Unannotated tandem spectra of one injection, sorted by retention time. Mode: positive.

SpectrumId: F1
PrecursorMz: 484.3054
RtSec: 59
m_z: [88.076, 88.113, 100.112, 327.199, 416.214, 431.343, 449.368, 467.364, 484.304]
RelativeIntensity: [15, 346, 16, 48, 14, 27, 19, 50, 999]

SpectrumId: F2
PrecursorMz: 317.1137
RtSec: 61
m_z: [246.228, 254.251, 256.962, 264.239, 281.251, 282.251, 300.261, 317.117]
RelativeIntensity: [74, 65, 69, 115, 36, 999, 516, 749]

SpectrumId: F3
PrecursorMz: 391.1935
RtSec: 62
m_z: [121.030, 145.110, 149.023, 167.037, 173.096, 241.111, 241.127, 279.164]
RelativeIntensity: [30, 38, 999, 149, 140, 31, 38, 42]

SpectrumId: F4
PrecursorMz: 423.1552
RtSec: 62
m_z: [59.063, 95.087, 175.028, 294.049, 297.001, 345.211, 346.012, 346.021, 349.093, 350.091, 350.109, 361.205, 363.223, 363.284, 364.255, 406.161, 406.185, 423.154]
RelativeIntensity: [9, 8, 12, 12, 7, 6, 6, 10, 26, 10, 36, 12, 9, 12, 18, 51, 11, 999]

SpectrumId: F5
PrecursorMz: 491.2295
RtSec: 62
m_z: [59.063, 119.079, 146.980, 280.131, 321.182, 369.197, 409.171, 409.214, 414.196, 431.261, 432.222, 432.242, 435.206, 456.245, 491.233]
RelativeIntensity: [173, 16, 11, 6, 7, 11, 8, 15, 17, 16, 31, 6, 24, 24, 999]

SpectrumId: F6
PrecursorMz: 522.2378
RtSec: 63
m_z: [105.070, 119.049, 265.106, 337.022, 385.163, 393.088, 437.188, 449.146, 461.202, 466.177, 479.224, 505.221]
RelativeIntensity: [155, 45, 103, 63, 114, 185, 34, 526, 40, 36, 66, 999]

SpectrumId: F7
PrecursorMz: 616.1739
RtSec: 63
m_z: [89.063, 133.085, 177.111, 273.240, 317.178, 338.266, 415.255, 453.177, 459.272, 459.295, 465.181, 497.190, 498.167, 500.244, 556.260, 556.284, 557.159, 557.188, 599.248, 599.410, 599.446, 616.177]
RelativeIntensity: [20, 31, 13, 11, 18, 13, 12, 13, 44, 19, 25, 12, 12, 15, 20, 22, 57, 17, 13, 25, 68, 999]

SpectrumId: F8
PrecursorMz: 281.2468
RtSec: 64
m_z: [57.072, 121.029, 122.031, 133.064, 135.082, 149.023, 150.026, 151.028, 205.089, 206.091, 207.090, 235.239, 245.225, 253.256, 263.241, 281.251]
RelativeIntensity: [42, 40, 31, 61, 49, 569, 881, 999, 51, 84, 187, 43, 49, 31, 57, 249]

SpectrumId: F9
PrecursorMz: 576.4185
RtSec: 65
m_z: [89.060, 104.106, 133.085, 165.089, 177.112, 184.075, 233.190, 259.205, 265.169, 277.218, 279.162, 280.158, 281.166, 321.244, 447.256, 500.306, 500.317, 515.355, 518.322, 559.384]
RelativeIntensity: [61, 31, 105, 43, 65, 101, 96, 31, 36, 199, 31, 38, 33, 41, 235, 31, 31, 42, 999, 953]

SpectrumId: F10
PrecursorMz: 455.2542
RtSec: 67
m_z: [59.063, 455.253]
RelativeIntensity: [366, 999]

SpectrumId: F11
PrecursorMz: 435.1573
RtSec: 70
m_z: [119.083, 119.091, 135.064, 135.081, 147.016, 157.083, 159.016, 165.027, 183.041, 228.995, 229.009, 379.102, 417.188, 417.306, 418.161, 418.220, 418.326, 435.158]
RelativeIntensity: [32, 30, 11, 14, 7, 15, 11, 33, 29, 32, 7, 24, 6, 6, 12, 132, 12, 999]

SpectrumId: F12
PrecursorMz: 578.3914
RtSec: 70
m_z: [184.073, 502.330, 520.339, 578.391]
RelativeIntensity: [346, 39, 999, 203]

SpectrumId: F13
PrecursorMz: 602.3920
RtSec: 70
m_z: [184.073, 526.328, 544.339, 602.391]
RelativeIntensity: [241, 39, 999, 178]

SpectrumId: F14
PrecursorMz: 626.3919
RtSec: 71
m_z: [184.073, 550.327, 568.338, 626.393]
RelativeIntensity: [152, 67, 999, 152]

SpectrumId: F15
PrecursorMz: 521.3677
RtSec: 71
m_z: [125.000, 184.073, 185.076, 503.333]
RelativeIntensity: [43, 999, 341, 161]

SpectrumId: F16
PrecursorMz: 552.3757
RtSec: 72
m_z: [184.073, 476.313, 494.323, 552.374]
RelativeIntensity: [113, 50, 999, 178]

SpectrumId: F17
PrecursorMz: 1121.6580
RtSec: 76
m_z: [520.338, 542.317, 544.341, 566.319, 568.342, 590.322, 1061.651, 1063.669, 1085.648, 1109.656, 1121.643]
RelativeIntensity: [30, 49, 44, 85, 76, 134, 31, 999, 69, 195, 601]

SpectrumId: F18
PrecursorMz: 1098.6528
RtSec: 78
m_z: [520.337, 542.322, 543.333, 544.343, 545.345, 566.322, 567.329, 568.335, 569.343, 590.311, 590.334, 591.321, 1039.675, 1040.670, 1061.662, 1062.676, 1063.663, 1085.653, 1086.661, 1087.673, 1088.673, 1098.654]
RelativeIntensity: [53, 56, 22, 63, 22, 55, 25, 55, 28, 19, 25, 18, 38, 365, 35, 22, 67, 88, 72, 188, 47, 999]

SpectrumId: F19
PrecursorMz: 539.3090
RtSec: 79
m_z: [86.098, 104.108, 162.948, 184.073, 236.987, 240.088, 240.103, 316.955, 319.195, 337.271, 337.292, 443.177, 455.188, 502.250, 502.272, 502.329, 503.319, 509.768, 520.335, 521.336, 537.601, 539.311]
RelativeIntensity: [8, 62, 8, 19, 7, 7, 20, 11, 36, 22, 7, 12, 44, 7, 9, 90, 8, 43, 13, 7, 11, 999]

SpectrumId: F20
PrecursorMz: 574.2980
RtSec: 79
m_z: [104.107, 149.025, 161.027, 184.068, 205.088, 262.083, 279.158, 319.196, 368.068, 385.272, 391.288, 483.245, 515.269, 542.315, 542.325, 558.282, 566.314, 572.479, 574.301]
RelativeIntensity: [131, 310, 36, 87, 312, 93, 999, 34, 64, 112, 38, 52, 812, 56, 78, 34, 51, 57, 407]

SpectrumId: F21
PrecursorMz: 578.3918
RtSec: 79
m_z: [184.073, 502.330, 520.340, 578.394]
RelativeIntensity: [140, 75, 999, 142]

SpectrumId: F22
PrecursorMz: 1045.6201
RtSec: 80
m_z: [520.340, 544.339, 568.341, 1045.628]
RelativeIntensity: [999, 370, 50, 789]

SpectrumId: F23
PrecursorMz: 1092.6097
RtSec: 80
m_z: [507.252, 508.252, 520.341, 542.322, 544.336, 566.318, 567.318, 568.343, 573.344, 590.317, 591.326, 1092.622]
RelativeIntensity: [17, 19, 16, 25, 18, 265, 298, 11, 10, 68, 70, 999]

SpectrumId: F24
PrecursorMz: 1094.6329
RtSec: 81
m_z: [566.326, 567.330, 568.340, 569.343, 1094.639]
RelativeIntensity: [13, 16, 336, 362, 999]

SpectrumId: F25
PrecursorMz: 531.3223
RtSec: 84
m_z: [104.107, 184.071, 390.273, 483.247, 484.250, 496.342, 502.329, 507.243, 518.321, 520.338, 521.338, 531.317]
RelativeIntensity: [62, 177, 64, 357, 36, 50, 87, 33, 39, 999, 124, 519]

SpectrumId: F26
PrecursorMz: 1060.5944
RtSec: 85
m_z: [483.249, 518.312, 518.339, 520.336, 520.362, 521.344, 534.292, 534.336, 535.296, 542.318, 543.319, 558.295, 559.301, 566.330, 567.330, 630.197, 630.217, 897.333, 974.500, 999.497, 999.535, 1039.638]
RelativeIntensity: [113, 128, 109, 275, 48, 106, 54, 46, 70, 999, 146, 501, 280, 123, 54, 45, 54, 45, 65, 166, 153, 73]

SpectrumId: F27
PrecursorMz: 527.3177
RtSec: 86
m_z: [62.063, 312.245, 355.281, 385.273, 386.277, 468.278, 509.279, 525.619]
RelativeIntensity: [33, 33, 78, 120, 999, 101, 750, 34]

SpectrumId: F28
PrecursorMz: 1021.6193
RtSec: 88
m_z: [496.339, 502.338, 518.322, 519.323, 520.339, 544.337, 1021.634]
RelativeIntensity: [161, 23, 31, 29, 766, 64, 999]

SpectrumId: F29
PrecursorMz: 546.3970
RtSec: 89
m_z: [104.107, 124.999, 184.073, 528.345, 544.615]
RelativeIntensity: [101, 46, 999, 303, 31]

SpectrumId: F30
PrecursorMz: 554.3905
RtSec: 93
m_z: [184.073, 478.329, 496.339, 554.392]
RelativeIntensity: [165, 90, 999, 141]

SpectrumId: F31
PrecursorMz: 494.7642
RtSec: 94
m_z: [104.106, 124.999, 184.065, 184.078, 228.993, 229.004, 436.191, 476.316, 477.376, 478.227]
RelativeIntensity: [105, 57, 139, 999, 194, 460, 161, 336, 112, 449]

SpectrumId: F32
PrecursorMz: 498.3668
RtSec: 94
m_z: [86.098, 104.108, 105.111, 125.000, 184.073, 185.077, 186.078, 314.279, 315.282, 478.328, 480.335, 496.762]
RelativeIntensity: [47, 243, 97, 65, 999, 508, 392, 32, 61, 40, 704, 57]

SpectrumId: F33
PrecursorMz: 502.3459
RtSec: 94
m_z: [104.109, 161.018, 287.230, 313.276, 330.276, 359.204, 361.273, 399.252, 443.276, 484.277, 485.298, 485.347, 485.370, 502.347]
RelativeIntensity: [25, 16, 12, 36, 15, 24, 136, 42, 336, 61, 14, 33, 12, 999]

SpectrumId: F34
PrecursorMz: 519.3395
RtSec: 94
m_z: [104.108, 146.981, 314.277, 459.248, 460.251]
RelativeIntensity: [93, 60, 83, 192, 999]

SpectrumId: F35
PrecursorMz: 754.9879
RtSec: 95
m_z: [184.073, 459.245, 478.328, 496.338, 497.343, 518.320, 519.322, 754.987]
RelativeIntensity: [43, 158, 47, 798, 74, 999, 92, 127]

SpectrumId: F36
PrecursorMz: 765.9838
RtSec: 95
m_z: [459.247, 518.321, 519.324, 765.983]
RelativeIntensity: [207, 999, 123, 240]

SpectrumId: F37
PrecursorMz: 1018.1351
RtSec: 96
m_z: [104.107, 184.074, 478.329, 496.342, 497.341, 504.361, 518.297, 518.323, 522.356, 523.363, 625.434, 625.460, 626.487, 941.482, 991.668, 992.700, 1013.651, 1014.831, 1015.442, 1015.478, 1015.529, 1018.131]
RelativeIntensity: [16, 68, 15, 160, 74, 8, 6, 24, 102, 61, 7, 8, 7, 6, 10, 6, 32, 8, 9, 9, 7, 999]

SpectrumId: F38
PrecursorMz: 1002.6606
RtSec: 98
m_z: [496.338, 518.320, 991.670, 992.672, 1002.657]
RelativeIntensity: [236, 137, 999, 231, 933]

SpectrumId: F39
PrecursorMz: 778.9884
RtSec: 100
m_z: [459.247, 485.262, 518.320, 519.322, 544.333, 545.339, 778.992]
RelativeIntensity: [177, 95, 999, 90, 411, 49, 332]

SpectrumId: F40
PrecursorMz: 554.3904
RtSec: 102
m_z: [184.073, 478.328, 496.338, 554.392]
RelativeIntensity: [124, 85, 999, 145]

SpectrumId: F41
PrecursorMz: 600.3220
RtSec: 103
m_z: [89.060, 104.107, 133.086, 177.112, 184.072, 415.254, 437.202, 459.246, 518.320, 540.300, 544.338, 583.442, 600.316]
RelativeIntensity: [40, 41, 95, 52, 33, 366, 240, 366, 916, 115, 182, 120, 999]

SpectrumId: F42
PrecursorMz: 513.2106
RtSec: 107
m_z: [89.059, 133.086, 134.087, 177.112, 250.984, 327.201, 328.206, 457.149, 496.377, 496.397, 513.211]
RelativeIntensity: [33, 73, 32, 34, 92, 153, 173, 999, 36, 85, 570]

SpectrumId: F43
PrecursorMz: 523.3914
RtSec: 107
m_z: [86.098, 104.108, 105.111, 125.000, 184.073, 185.076, 258.110, 340.291, 446.277, 505.348, 521.690]
RelativeIntensity: [47, 266, 89, 65, 999, 377, 41, 94, 41, 811, 94]

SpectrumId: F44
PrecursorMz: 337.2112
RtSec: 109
m_z: [59.063, 89.059, 151.096, 152.100, 279.100, 320.291, 337.213]
RelativeIntensity: [999, 72, 282, 152, 42, 173, 534]

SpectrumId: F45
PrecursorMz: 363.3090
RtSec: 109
m_z: [89.061, 121.102, 133.091, 149.028, 150.984, 177.105, 195.122, 251.061, 281.177, 285.149, 299.184, 299.206, 303.147, 303.227, 322.198, 328.222, 328.258, 363.306]
RelativeIntensity: [180, 49, 128, 68, 55, 140, 999, 35, 780, 75, 77, 38, 77, 116, 60, 101, 362, 843]

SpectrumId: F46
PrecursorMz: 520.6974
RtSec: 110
m_z: [104.107, 184.073, 457.209, 460.244, 461.249, 496.345, 502.304, 502.330, 503.329, 518.318]
RelativeIntensity: [169, 999, 38, 45, 160, 50, 44, 245, 95, 83]

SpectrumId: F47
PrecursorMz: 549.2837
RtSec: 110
m_z: [59.063, 133.063, 184.073, 185.076, 229.000, 408.316, 435.173, 437.191, 491.225, 493.225, 504.354, 505.350, 531.365, 532.282, 549.286]
RelativeIntensity: [120, 8, 199, 44, 7, 8, 17, 8, 11, 9, 10, 10, 22, 8, 999]

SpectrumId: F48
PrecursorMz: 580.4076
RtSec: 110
m_z: [184.073, 504.343, 522.354, 580.406]
RelativeIntensity: [107, 82, 999, 147]

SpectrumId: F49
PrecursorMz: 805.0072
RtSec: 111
m_z: [485.263, 486.268, 544.334, 545.337, 805.014]
RelativeIntensity: [165, 34, 999, 147, 295]

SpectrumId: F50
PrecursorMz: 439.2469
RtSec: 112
m_z: [107.086, 119.084, 133.064, 133.101, 135.080, 159.116, 161.133, 207.099, 263.129, 305.175, 319.195, 320.198, 327.286, 379.140, 379.214, 421.262, 422.361, 439.249]
RelativeIntensity: [22, 35, 34, 22, 87, 39, 43, 72, 85, 65, 608, 19, 67, 21, 133, 21, 19, 999]

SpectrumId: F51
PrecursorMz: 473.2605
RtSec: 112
m_z: [59.062, 146.985, 301.138, 455.282, 456.276, 473.260]
RelativeIntensity: [141, 5, 7, 5, 6, 999]

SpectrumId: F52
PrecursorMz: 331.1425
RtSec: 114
m_z: [91.056, 92.059, 98.985, 149.024, 150.025, 205.098, 220.125, 223.148, 235.147, 281.111, 313.135, 314.143, 331.142]
RelativeIntensity: [37, 37, 33, 56, 51, 98, 786, 42, 999, 57, 84, 77, 265]

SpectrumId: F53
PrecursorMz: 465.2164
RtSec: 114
m_z: [119.087, 131.087, 167.063, 197.073, 220.124, 223.145, 225.069, 235.148, 237.164, 281.110, 299.119, 301.143, 313.134, 331.147, 465.220]
RelativeIntensity: [68, 37, 37, 78, 222, 109, 44, 999, 266, 125, 58, 41, 141, 575, 386]

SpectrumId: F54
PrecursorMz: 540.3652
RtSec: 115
m_z: [104.107, 184.073, 482.357, 522.346, 540.362]
RelativeIntensity: [56, 97, 738, 43, 999]

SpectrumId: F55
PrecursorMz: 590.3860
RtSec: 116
m_z: [59.062, 88.113, 104.108, 146.981, 183.040, 184.074, 229.001, 291.236, 385.274, 435.169, 473.263, 491.237, 493.402, 510.430, 531.248, 532.338, 572.373, 573.280, 573.397, 573.424, 588.434]
RelativeIntensity: [91, 31, 95, 37, 32, 290, 70, 41, 42, 411, 429, 137, 41, 94, 497, 999, 158, 40, 95, 34, 41]

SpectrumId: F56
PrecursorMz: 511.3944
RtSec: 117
m_z: [86.097, 104.108, 105.111, 125.000, 184.073, 185.076, 328.293, 434.278, 493.348, 509.740]
RelativeIntensity: [37, 226, 69, 59, 999, 338, 77, 32, 634, 57]

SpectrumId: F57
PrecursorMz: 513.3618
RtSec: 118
m_z: [457.152, 513.365]
RelativeIntensity: [999, 286]

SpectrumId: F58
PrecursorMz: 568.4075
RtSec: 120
m_z: [184.073, 492.342, 510.354, 568.407]
RelativeIntensity: [110, 75, 999, 152]

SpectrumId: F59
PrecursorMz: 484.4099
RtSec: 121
m_z: [89.060, 90.066, 104.106, 133.086, 134.089, 135.089, 177.117, 178.116, 179.115, 185.070, 221.136, 239.146, 241.150, 283.175, 284.177, 285.179, 323.227, 407.307, 467.336, 467.378, 482.875, 484.405]
RelativeIntensity: [39, 11, 8, 49, 31, 13, 20, 23, 7, 8, 6, 9, 7, 88, 134, 182, 12, 10, 18, 130, 7, 999]

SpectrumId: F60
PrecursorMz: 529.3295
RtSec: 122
m_z: [89.062, 104.107, 133.086, 162.947, 177.114, 240.096, 327.204, 327.289, 328.207, 329.204, 330.208, 433.204, 445.194, 473.133, 490.782, 492.265, 492.286, 492.347, 493.344, 499.789, 512.424, 529.325]
RelativeIntensity: [9, 65, 19, 14, 11, 9, 17, 33, 32, 66, 58, 16, 37, 57, 12, 20, 12, 76, 9, 30, 24, 999]

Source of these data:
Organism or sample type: Mus musculus
Run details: time: 16 weeks of age; strain: C57BL/6; material: plasma; treatment: high-fat diet plus streptozotocin
Data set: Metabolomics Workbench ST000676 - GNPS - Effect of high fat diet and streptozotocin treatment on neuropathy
